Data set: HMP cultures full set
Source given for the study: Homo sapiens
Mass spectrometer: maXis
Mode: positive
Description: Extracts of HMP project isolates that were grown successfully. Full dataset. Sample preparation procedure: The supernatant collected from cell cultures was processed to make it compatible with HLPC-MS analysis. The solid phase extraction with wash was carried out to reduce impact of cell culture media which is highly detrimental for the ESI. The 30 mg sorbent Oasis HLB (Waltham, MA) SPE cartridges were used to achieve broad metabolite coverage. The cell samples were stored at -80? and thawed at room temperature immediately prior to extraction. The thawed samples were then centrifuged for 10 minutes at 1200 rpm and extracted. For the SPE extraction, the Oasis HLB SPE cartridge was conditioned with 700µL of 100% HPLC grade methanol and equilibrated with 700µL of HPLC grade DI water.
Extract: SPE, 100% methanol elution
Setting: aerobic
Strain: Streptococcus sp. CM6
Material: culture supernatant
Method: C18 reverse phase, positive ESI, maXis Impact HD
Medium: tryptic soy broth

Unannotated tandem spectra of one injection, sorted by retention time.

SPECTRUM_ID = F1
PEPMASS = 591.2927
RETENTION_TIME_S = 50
84.0789,3
86.0952,3
110.0704,17
129.1015,6
138.0644,3
157.0958,5
178.1329,14
185.0905,3
187.1071,17
188.0697,5
205.0964,4
223.1537,21
235.0930,5
240.1335,4
244.1297,4
251.1498,13
286.1022,5
332.1448,36
333.1485,8
361.2008,6
375.1866,2
385.1692,4
403.1846,4
411.7292,3
424.7150,5
425.2202,4
425.7229,5
426.2209,3
474.2490,9
474.7505,4
517.7676,8
518.2683,4
582.2887,5
582.7831,3
589.2779,3
591.2919,100
//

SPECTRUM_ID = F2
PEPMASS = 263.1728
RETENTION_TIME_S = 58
84.0777,19
86.0945,100
87.0992,21
101.1053,10
105.0854,5
110.0709,13
120.0818,16
123.0643,5
124.0834,6
126.0541,10
126.0877,8
127.0740,5
128.1041,7
129.1000,29
130.0888,6
132.0804,7
140.0364,6
144.0779,19
147.1123,18
150.0554,7
157.1346,56
166.0626,6
171.1059,10
172.9514,5
175.0889,6
179.9913,6
181.0968,5
182.0801,5
185.1271,8
186.1150,5
195.1139,7
226.1566,8
227.1410,11
232.1191,5
244.1624,62
245.1594,9
//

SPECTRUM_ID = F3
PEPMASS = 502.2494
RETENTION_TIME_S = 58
86.0940,4
126.0535,7
129.1022,5
171.0750,6
187.1065,100
188.1105,9
189.0849,3
189.1101,2
199.0713,5
199.1072,3
201.1243,2
217.0795,8
226.1219,2
227.1008,4
240.1348,3
244.1264,9
270.1447,2
286.1739,6
298.1390,12
301.1528,3
316.1500,4
331.1595,9
344.1803,14
500.2684,8
502.2543,3
//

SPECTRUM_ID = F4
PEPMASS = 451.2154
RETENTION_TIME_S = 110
84.0782,6
86.0958,5
110.0699,42
115.0849,6
116.0693,59
120.0798,8
129.1016,13
130.0472,6
147.0756,5
155.0891,6
157.0945,4
182.1361,4
185.0928,5
217.1326,16
244.1275,20
244.1720,5
245.1295,8
248.1492,7
263.1391,8
266.1599,7
288.1534,11
320.1519,16
345.1569,6
347.6865,27
348.1889,14
361.6850,22
362.1918,10
379.6855,100
380.1862,45
380.6891,9
384.6773,4
393.6809,40
394.1844,19
395.1961,7
419.2135,15
451.2138,24
//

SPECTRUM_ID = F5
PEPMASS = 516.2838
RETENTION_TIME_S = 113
86.0958,68
87.0995,6
118.0834,7
129.1014,10
132.0641,4
143.1170,5
147.0748,3
157.0972,3
171.1119,21
175.1061,18
229.1552,6
244.1296,22
245.1457,2
270.1790,2
288.1907,100
289.1949,15
329.1809,4
345.1734,10
430.2401,2
//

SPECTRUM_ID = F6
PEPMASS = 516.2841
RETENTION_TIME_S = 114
86.0953,70
87.0985,3
98.0603,2
110.0683,2
118.0842,9
129.1020,11
132.0642,4
143.1146,3
147.0791,2
169.1335,3
171.1125,27
175.1086,19
176.1072,2
244.1291,18
245.1357,2
288.1914,100
289.1942,17
329.1801,2
345.1769,11
513.3151,2
//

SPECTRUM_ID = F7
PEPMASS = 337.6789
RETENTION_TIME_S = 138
84.0435,8
86.0958,3
101.0703,3
115.0849,2
120.0786,2
130.0491,17
136.0747,11
143.1170,75
144.1200,4
147.0757,20
171.1119,17
227.1019,11
233.1283,20
234.1311,2
244.1284,100
245.1312,11
261.1228,16
268.1641,5
//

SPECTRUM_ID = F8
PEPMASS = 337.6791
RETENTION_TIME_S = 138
84.0434,7
86.0955,2
115.0870,3
130.0488,18
136.0751,13
143.1169,77
144.1206,4
147.0753,21
171.1120,20
227.1026,11
233.1278,22
234.1310,3
244.1286,100
245.1313,10
261.1230,14
268.1659,4
//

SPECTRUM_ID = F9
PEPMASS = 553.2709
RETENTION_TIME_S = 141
86.0854,6
120.0659,6
130.0344,8
136.0591,6
147.0586,19
169.1128,5
183.1276,14
211.1193,15
227.0756,5
244.1005,100
245.0865,25
246.0873,2
283.1116,2
292.1677,2
310.1769,7
343.1584,6
440.1989,4
553.2711,75
//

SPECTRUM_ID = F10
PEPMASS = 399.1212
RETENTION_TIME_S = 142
86.0658,6
110.0322,2
143.0674,11
171.0535,4
201.0540,2
215.0634,11
229.0743,100
230.0773,8
//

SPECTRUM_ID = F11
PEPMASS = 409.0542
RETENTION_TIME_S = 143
83.0214,20
84.0402,2
86.0556,13
98.0503,2
110.0197,3
112.0589,2
116.0168,4
120.0240,3
129.0410,5
139.0574,78
140.0602,6
153.0302,13
167.0395,46
168.0421,4
169.0538,7
181.0129,3
183.0638,2
195.0214,100
196.0234,8
197.0346,11
199.0871,8
215.0389,42
216.0419,4
217.0183,2
227.0708,3
229.0468,2
294.0415,3
298.0370,18
//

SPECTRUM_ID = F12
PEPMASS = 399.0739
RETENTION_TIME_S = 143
84.0038,3
84.0406,8
86.0557,39
87.0584,3
110.0192,16
115.0313,3
116.0155,14
120.0232,12
127.0267,3
129.0406,10
130.0258,2
143.0493,13
155.0064,5
156.0026,7
156.0262,3
157.0598,5
167.0071,3
171.0331,15
173.0484,3
183.0634,8
185.0439,5
185.0727,2
201.0298,26
211.0432,3
212.0037,10
215.0398,10
217.0328,3
229.0474,100
230.0492,9
244.0137,4
245.0021,6
283.9997,2
284.0673,7
285.0396,2
289.0253,3
357.0875,5
//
